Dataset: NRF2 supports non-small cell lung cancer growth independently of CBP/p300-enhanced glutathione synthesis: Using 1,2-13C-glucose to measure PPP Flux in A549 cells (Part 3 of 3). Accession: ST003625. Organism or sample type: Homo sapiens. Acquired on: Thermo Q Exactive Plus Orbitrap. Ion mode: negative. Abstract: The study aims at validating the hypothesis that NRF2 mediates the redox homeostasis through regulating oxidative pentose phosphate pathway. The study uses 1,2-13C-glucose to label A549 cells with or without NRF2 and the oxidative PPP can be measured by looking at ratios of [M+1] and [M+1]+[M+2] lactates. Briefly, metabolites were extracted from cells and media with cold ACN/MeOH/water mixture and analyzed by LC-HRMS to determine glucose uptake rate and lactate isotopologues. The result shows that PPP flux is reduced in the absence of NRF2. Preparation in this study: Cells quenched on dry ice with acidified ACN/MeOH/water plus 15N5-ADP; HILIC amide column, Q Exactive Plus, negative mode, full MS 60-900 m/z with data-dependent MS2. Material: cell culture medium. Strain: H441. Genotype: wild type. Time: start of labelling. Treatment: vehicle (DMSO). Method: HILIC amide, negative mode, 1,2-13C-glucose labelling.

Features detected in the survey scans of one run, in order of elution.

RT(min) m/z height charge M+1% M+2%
3.90 402.085 1.7e5 1 40 -
3.90 201.544 1.6e5 - - -
3.91 435.084 5.3e5 - - -
3.91 179.047 3.8e5 2 33 -
3.91 116.886 2.9e5 - - -
3.91 217.038 2.4e5 2 37 -
3.91 248.846 1.9e5 - - -
3.91 194.914 1.0e5 - - -
3.91 311.020 4.5e5 - - -
3.92 173.003 1.8e5 - - -
3.92 112.039 1.4e5 - - -
3.92 213.149 1.4e5 - - -
3.93 184.937 1.1e5 - - -
3.93 201.043 5.0e5 - - -
3.94 133.923 1.9e5 - - -
3.94 224.041 1.9e5 - - -
3.94 141.070 1.8e5 - - -
3.94 174.040 1.0e5 - - -
3.94 352.858 1.0e5 - - -
3.94 194.896 1.1e5 - - -
3.94 226.874 1.0e5 - - -
3.94 135.944 1.1e6 - - -
3.94 130.050 2.6e5 - - -
3.94 248.987 2.1e5 - - -
3.94 366.548 1.3e5 - - -
3.94 387.026 9.9e4 - - -
3.95 118.926 1.1e6 - - -
3.96 138.970 4.7e5 - - -
3.96 116.887 3.0e5 - - -
3.96 116.969 2.3e5 - - -
3.96 449.063 1.5e5 - - -
3.96 137.035 1.5e5 - - -
3.96 356.560 2.9e5 - - -
3.96 290.894 1.9e5 - - -
3.96 61.972 1.5e5 - - -
3.96 284.991 1.0e5 - - -
3.96 209.040 8.9e5 2 29 -
3.97 420.092 1.3e6 1 18 -
3.97 174.954 6.3e5 - - -
3.97 350.861 5.0e5 - - -
3.97 116.968 3.2e5 - - -
3.97 248.960 2.1e5 - - -
3.97 62.003 2.1e5 - - -
3.97 249.100 1.8e5 - - -
3.97 157.050 1.5e5 - - -
3.97 311.567 1.1e5 - - -
3.97 274.881 3.6e5 - - -
3.97 125.899 2.3e5 - - -
3.97 60.031 1.8e5 - - -
3.97 176.949 1.0e5 - - -
3.98 116.924 2.5e5 - - -
3.98 328.066 2.0e5 - - -
3.98 333.562 1.6e5 2 54 -
3.98 198.990 1.5e5 - - -
3.98 268.130 9.8e4 - - -
3.98 99.924 4.2e5 - - -
3.98 165.050 1.6e5 - - -
3.98 96.969 1.5e5 - - -
3.98 388.590 1.1e5 - - -
3.99 156.997 7.6e5 - - -
3.99 98.971 4.0e5 - - -
3.99 381.009 2.6e5 - - -
3.99 292.892 2.1e5 - - -
3.99 365.390 2.0e5 - - -
3.99 187.045 1.7e5 - - -
3.99 463.013 1.6e5 - - -
3.99 141.010 1.6e5 - - -
3.99 174.961 1.5e5 - - -
3.99 234.921 1.4e5 - - -
3.99 132.867 1.0e5 - - -
3.99 127.000 1.3e6 - - -
3.99 327.063 1.0e6 - - -
3.99 227.005 1.9e5 - - -
3.99 194.896 1.2e5 - - -
4.00 61.989 1.2e5 - - -
4.00 311.296 1.0e5 - - -
4.00 194.817 1.0e5 - - -
4.00 61.971 2.0e5 - - -
4.00 157.005 1.9e5 - - -
4.00 368.871 1.7e5 - - -
4.00 248.846 1.7e5 - - -
4.00 248.984 1.6e5 - - -
4.00 365.055 3.5e5 - - -
4.00 116.886 3.0e5 - - -
4.00 140.962 1.6e5 - - -
4.00 288.909 1.2e5 - - -
4.01 99.924 4.1e5 - - -
4.01 116.923 3.0e5 - - -
4.01 147.946 2.5e5 - - -
4.01 456.996 1.8e5 - - -
4.01 210.900 2.1e5 - - -
4.01 246.937 1.1e5 - - -
4.02 134.046 1.1e6 - - -
4.02 118.029 2.5e5 - - -
4.02 96.975 8.7e5 - - -
4.02 118.932 3.4e5 - - -
4.02 116.969 2.9e5 - - -
4.02 85.003 1.4e5 - - -
4.02 194.915 1.2e5 - - -
4.02 372.382 9.5e4 - - -
